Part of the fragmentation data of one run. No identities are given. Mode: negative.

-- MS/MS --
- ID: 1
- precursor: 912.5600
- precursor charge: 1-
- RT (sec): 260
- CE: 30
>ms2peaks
279.2331 Th / 51.0
281.2489 Th / 100.0
349.2021 Th / 44.8
838.5198 Th / 66.2

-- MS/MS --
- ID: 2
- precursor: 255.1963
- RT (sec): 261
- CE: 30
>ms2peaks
255.1616 Th / 0.8
255.2012 Th / 3.7
255.2328 Th / 100.0
255.2869 Th / 0.6
255.3030 Th / 0.6

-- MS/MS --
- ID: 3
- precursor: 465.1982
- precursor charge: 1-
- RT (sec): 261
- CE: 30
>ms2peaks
59.0138 Th / 100.0
116.1338 Th / 19.3
282.8804 Th / 18.7
293.0710 Th / 45.2
405.2885 Th / 33.9

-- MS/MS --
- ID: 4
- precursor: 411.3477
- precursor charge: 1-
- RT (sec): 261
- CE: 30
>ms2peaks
59.0139 Th / 10.1
187.2374 Th / 7.4
193.1729 Th / 8.3
376.2593 Th / 7.2
411.3515 Th / 100.0

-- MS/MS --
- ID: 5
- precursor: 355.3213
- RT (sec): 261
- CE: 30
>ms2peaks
59.0139 Th / 100.0
120.9105 Th / 49.4
225.1495 Th / 86.1
336.0885 Th / 43.6

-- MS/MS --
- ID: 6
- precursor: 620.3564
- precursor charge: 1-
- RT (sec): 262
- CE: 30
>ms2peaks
95.0503 Th / 50.4
105.9287 Th / 25.3
113.0608 Th / 31.5
157.0506 Th / 100.0
255.2334 Th / 55.6
283.2659 Th / 81.1

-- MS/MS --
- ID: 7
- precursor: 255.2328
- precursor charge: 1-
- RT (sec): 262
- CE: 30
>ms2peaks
255.1616 Th / 0.8
255.2026 Th / 3.3
255.2329 Th / 100.0
255.2877 Th / 0.6
255.3029 Th / 0.6

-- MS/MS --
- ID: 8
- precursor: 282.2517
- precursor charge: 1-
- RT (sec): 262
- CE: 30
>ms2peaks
69.6651 Th / 6.0
69.8864 Th / 4.6
155.3333 Th / 5.8
247.4873 Th / 5.3
276.2254 Th / 5.5
282.2523 Th / 100.0

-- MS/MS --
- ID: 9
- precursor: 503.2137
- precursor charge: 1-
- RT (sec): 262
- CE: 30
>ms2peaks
55.9131 Th / 5.5
59.0137 Th / 3.2
113.0607 Th / 1.6
419.1197 Th / 2.1
487.1860 Th / 1.7
489.7086 Th / 1.5
503.2143 Th / 100.0

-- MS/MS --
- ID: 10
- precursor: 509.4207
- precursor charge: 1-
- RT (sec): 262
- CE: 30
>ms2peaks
61.9882 Th / 10.3
63.9226 Th / 8.5
491.4129 Th / 13.9
493.1382 Th / 16.8
509.4210 Th / 100.0

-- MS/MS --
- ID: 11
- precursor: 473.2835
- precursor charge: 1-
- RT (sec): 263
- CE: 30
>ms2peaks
59.0137 Th / 21.1
84.9089 Th / 4.4
143.0735 Th / 5.1
232.2667 Th / 4.6
397.3781 Th / 5.4
473.2834 Th / 100.0

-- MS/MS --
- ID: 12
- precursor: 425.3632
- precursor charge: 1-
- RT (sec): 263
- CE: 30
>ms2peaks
59.0138 Th / 56.9
87.0086 Th / 31.8
91.0294 Th / 27.9
425.3676 Th / 100.0

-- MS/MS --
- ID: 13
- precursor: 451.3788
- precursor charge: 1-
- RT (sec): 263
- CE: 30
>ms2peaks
59.0138 Th / 19.7
61.9888 Th / 15.6
433.3708 Th / 14.8
451.3847 Th / 100.0

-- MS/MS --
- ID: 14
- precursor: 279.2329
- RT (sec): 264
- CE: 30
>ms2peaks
59.0138 Th / 1.3
279.2329 Th / 100.0

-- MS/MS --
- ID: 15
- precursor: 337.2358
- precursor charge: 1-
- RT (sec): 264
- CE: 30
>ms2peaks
59.0138 Th / 10.7
222.0627 Th / 5.2
255.2326 Th / 100.0
298.8990 Th / 5.0
337.2348 Th / 16.2

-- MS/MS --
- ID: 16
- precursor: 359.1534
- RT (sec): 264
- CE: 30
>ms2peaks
59.0138 Th / 30.5
61.7384 Th / 3.5
71.2511 Th / 3.4
71.5628 Th / 3.9
359.1537 Th / 100.0

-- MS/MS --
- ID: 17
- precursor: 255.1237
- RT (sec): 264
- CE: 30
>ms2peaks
255.1618 Th / 0.6
255.2019 Th / 3.4
255.2328 Th / 100.0
255.2870 Th / 0.5
255.3032 Th / 0.7

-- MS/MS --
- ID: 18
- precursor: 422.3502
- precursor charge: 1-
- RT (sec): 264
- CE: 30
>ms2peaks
59.0139 Th / 100.0
61.9882 Th / 30.7
170.9581 Th / 24.0
290.7309 Th / 25.1

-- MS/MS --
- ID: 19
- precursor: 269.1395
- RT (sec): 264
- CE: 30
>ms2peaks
89.9169 Th / 100.0

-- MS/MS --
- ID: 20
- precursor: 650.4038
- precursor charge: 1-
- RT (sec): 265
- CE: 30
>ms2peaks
109.0660 Th / 100.0
244.0065 Th / 70.3
286.0233 Th / 63.7
466.1769 Th / 67.5

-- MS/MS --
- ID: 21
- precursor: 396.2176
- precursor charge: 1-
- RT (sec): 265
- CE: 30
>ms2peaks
145.1930 Th / 1.9
155.1312 Th / 2.1
208.1300 Th / 2.1
233.2041 Th / 1.8
331.1983 Th / 1.9
396.2177 Th / 100.0

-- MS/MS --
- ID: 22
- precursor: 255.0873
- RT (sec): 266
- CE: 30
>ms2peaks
255.1618 Th / 0.8
255.2025 Th / 3.3
255.2329 Th / 100.0
255.2869 Th / 0.5
255.3035 Th / 0.7

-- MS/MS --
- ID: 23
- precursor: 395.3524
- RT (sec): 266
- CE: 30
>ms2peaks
57.0343 Th / 14.0
87.0097 Th / 14.2
175.0185 Th / 14.9
395.3564 Th / 100.0

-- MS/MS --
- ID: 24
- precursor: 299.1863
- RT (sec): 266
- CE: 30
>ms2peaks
59.0139 Th / 86.3
87.0087 Th / 98.4
148.8855 Th / 35.8
185.1729 Th / 39.0
217.0040 Th / 100.0
299.1890 Th / 93.8

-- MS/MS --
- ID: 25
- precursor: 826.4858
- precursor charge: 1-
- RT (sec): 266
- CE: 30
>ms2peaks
244.0280 Th / 27.6
281.2490 Th / 100.0
459.1529 Th / 31.4
601.6019 Th / 27.7
826.4952 Th / 99.7

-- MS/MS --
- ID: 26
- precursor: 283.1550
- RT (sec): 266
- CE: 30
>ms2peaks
83.0504 Th / 100.0
283.1571 Th / 59.3

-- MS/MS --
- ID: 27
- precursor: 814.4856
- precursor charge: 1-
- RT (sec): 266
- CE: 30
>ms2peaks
85.3387 Th / 43.6
85.5511 Th / 44.9
153.5917 Th / 45.8
269.2456 Th / 100.0
273.4568 Th / 42.5
310.0856 Th / 43.3

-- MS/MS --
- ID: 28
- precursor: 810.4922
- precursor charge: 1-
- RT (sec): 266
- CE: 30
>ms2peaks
158.8496 Th / 45.8
281.2503 Th / 100.0
376.8561 Th / 51.8
731.7825 Th / 46.7
810.4883 Th / 56.2

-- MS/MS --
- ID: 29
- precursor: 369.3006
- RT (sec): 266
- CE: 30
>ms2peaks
59.0137 Th / 82.5
369.2974 Th / 100.0

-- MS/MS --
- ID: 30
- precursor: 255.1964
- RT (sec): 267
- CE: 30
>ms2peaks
255.1616 Th / 0.8
255.2011 Th / 3.5
255.2328 Th / 100.0
255.2869 Th / 0.6
255.3029 Th / 0.7

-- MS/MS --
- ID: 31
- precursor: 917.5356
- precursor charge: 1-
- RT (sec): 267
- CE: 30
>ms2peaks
133.0632 Th / 10.9
168.0441 Th / 22.1
224.0703 Th / 15.9
257.2286 Th / 21.0
301.2162 Th / 81.9
303.2334 Th / 100.0
315.1979 Th / 16.7
317.2136 Th / 36.0
321.9110 Th / 10.9
437.2212 Th / 10.4
564.9651 Th / 9.9
844.5163 Th / 17.0

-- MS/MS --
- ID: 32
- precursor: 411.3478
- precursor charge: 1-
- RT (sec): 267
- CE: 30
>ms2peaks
51.7476 Th / 12.8
59.0138 Th / 16.5
67.6033 Th / 12.1
68.1864 Th / 10.9
81.4112 Th / 12.6
85.5101 Th / 12.5
102.1931 Th / 13.3
189.4069 Th / 15.7
411.3506 Th / 100.0

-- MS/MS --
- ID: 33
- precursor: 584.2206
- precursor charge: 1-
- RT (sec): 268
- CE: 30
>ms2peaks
61.9883 Th / 100.0
68.9993 Th / 18.5
233.9353 Th / 20.2
293.0712 Th / 44.7
294.0730 Th / 25.5
294.9121 Th / 19.1

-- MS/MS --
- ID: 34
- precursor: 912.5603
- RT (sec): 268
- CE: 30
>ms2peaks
279.2332 Th / 25.0
281.2486 Th / 100.0
334.0011 Th / 17.7
568.8696 Th / 16.2
838.5287 Th / 52.8

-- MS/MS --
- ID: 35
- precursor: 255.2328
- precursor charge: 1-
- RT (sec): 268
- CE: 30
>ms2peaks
255.1618 Th / 0.7
255.2016 Th / 3.4
255.2328 Th / 100.0
255.2868 Th / 0.5
255.3035 Th / 0.7

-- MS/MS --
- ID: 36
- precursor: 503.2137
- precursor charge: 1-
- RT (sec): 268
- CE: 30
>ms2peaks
55.9131 Th / 4.8
59.0138 Th / 3.3
214.2281 Th / 1.1
419.1180 Th / 1.7
487.1827 Th / 2.0
503.2145 Th / 100.0

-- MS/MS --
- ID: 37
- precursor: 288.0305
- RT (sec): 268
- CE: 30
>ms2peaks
59.0138 Th / 100.0
166.1640 Th / 2.5
185.9631 Th / 5.2
203.9744 Th / 11.1
227.9732 Th / 14.9
228.9807 Th / 4.2
243.1104 Th / 2.6

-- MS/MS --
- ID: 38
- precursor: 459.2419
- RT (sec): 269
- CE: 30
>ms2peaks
59.0139 Th / 52.4
61.9885 Th / 35.5
150.0430 Th / 14.2
299.1514 Th / 42.3
359.1526 Th / 100.0

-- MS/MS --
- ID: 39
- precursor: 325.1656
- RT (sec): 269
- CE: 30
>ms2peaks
162.9580 Th / 77.2
281.2474 Th / 100.0

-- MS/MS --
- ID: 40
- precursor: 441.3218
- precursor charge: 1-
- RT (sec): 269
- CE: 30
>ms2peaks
59.0140 Th / 100.0
97.9387 Th / 29.6
143.9739 Th / 26.0
171.8734 Th / 29.5
325.3454 Th / 28.3
358.7131 Th / 28.2
401.9186 Th / 33.5
401.9875 Th / 26.1
441.3236 Th / 51.4

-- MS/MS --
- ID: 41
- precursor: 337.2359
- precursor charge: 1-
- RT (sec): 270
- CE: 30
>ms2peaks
70.9154 Th / 7.3
104.8614 Th / 8.0
255.2328 Th / 100.0
297.7544 Th / 6.8

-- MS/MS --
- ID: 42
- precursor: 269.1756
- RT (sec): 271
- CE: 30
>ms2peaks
55.5189 Th / 34.9
269.1750 Th / 100.0

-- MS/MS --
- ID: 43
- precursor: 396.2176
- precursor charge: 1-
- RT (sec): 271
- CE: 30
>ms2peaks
395.3559 Th / 1.1
396.2179 Th / 100.0
396.3553 Th / 1.6

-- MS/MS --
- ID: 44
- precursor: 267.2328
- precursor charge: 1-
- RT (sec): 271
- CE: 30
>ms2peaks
127.8410 Th / 0.7
267.2329 Th / 100.0

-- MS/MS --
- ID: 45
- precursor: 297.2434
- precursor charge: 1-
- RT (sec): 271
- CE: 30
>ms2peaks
50.9497 Th / 4.2
297.2441 Th / 100.0

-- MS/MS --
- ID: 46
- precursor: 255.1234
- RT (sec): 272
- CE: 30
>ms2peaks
255.1617 Th / 0.8
255.2011 Th / 3.8
255.2328 Th / 100.0
255.3034 Th / 0.7

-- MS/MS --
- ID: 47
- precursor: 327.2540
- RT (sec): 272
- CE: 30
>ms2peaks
59.0138 Th / 35.0
97.0412 Th / 17.9
327.2513 Th / 100.0

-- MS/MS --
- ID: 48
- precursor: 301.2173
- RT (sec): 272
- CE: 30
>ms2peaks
57.0343 Th / 34.5
59.0139 Th / 100.0
99.0455 Th / 38.1
156.1294 Th / 28.9
301.2148 Th / 91.5

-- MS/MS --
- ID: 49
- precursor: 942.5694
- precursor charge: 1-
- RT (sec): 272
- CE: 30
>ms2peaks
264.9851 Th / 28.1
295.2642 Th / 100.0
301.5428 Th / 31.8
456.7182 Th / 28.5

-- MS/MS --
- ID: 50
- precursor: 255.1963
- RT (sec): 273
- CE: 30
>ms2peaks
255.1617 Th / 0.8
255.2005 Th / 4.2
255.2327 Th / 100.0
255.3037 Th / 0.8

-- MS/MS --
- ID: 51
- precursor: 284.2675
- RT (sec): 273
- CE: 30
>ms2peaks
69.4596 Th / 6.3
70.2502 Th / 6.6
80.6468 Th / 6.5
284.2672 Th / 100.0

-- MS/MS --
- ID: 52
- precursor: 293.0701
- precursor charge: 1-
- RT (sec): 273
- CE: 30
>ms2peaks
134.8299 Th / 15.3
180.8688 Th / 13.8
193.1606 Th / 18.2
249.1853 Th / 21.3
293.0709 Th / 100.0

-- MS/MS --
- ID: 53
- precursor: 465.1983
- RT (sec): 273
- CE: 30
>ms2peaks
59.0139 Th / 18.2
61.9878 Th / 6.1
75.0753 Th / 5.5
78.9591 Th / 6.3
121.0285 Th / 4.9
140.0116 Th / 24.1
196.0377 Th / 39.4
197.0424 Th / 7.3
268.2711 Th / 6.7
293.0701 Th / 100.0
293.1084 Th / 8.2
405.2835 Th / 13.7

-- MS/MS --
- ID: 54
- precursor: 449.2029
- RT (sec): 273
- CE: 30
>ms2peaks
59.0137 Th / 7.8
91.0223 Th / 14.1
159.0845 Th / 100.0
267.2317 Th / 4.3

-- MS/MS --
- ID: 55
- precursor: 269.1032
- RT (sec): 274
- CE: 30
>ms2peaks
268.1990 Th / 3.6
268.2110 Th / 1.4
268.2363 Th / 100.0
269.2113 Th / 7.8
269.2458 Th / 65.8

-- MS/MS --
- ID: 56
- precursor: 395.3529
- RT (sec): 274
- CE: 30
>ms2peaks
59.0032 Th / 88.3
60.9104 Th / 86.4
71.0142 Th / 99.1
229.1358 Th / 100.0

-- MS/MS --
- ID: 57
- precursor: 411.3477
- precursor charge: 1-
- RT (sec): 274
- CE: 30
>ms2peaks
59.0138 Th / 23.1
263.8062 Th / 15.8
280.1057 Th / 14.2
296.6773 Th / 13.6
351.2325 Th / 25.6
372.3067 Th / 12.7
378.9667 Th / 15.9
393.3362 Th / 13.6
411.3511 Th / 100.0

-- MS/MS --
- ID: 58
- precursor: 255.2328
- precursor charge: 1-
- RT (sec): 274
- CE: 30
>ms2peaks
255.1616 Th / 0.7
255.2003 Th / 4.2
255.2328 Th / 100.0
255.2869 Th / 0.5
255.3031 Th / 0.6

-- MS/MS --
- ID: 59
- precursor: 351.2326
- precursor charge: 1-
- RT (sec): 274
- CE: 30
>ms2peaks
58.9552 Th / 1.0
64.9530 Th / 1.2
103.8828 Th / 1.1
107.8453 Th / 1.1
177.9536 Th / 1.2
193.0397 Th / 1.0
263.8131 Th / 1.0
269.2434 Th / 1.3
351.2329 Th / 100.0

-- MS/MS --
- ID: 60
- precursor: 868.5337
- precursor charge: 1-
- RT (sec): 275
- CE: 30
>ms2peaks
217.3641 Th / 38.9
253.2185 Th / 100.0
355.7616 Th / 36.6

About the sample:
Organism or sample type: Caenorhabditis elegans
Acquired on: Thermo Orbitrap ID-X Tribrid
Run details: medium: NGM plates with OP50, 51 mM NaCl; time: day 1 adult; material: whole worms (day 1 adults); method: negative mode lipidomics, C18; genotype: osm-8(dr170) ptr-23(dr180) double mutant; sample source: C.Elegans tissue
Dataset: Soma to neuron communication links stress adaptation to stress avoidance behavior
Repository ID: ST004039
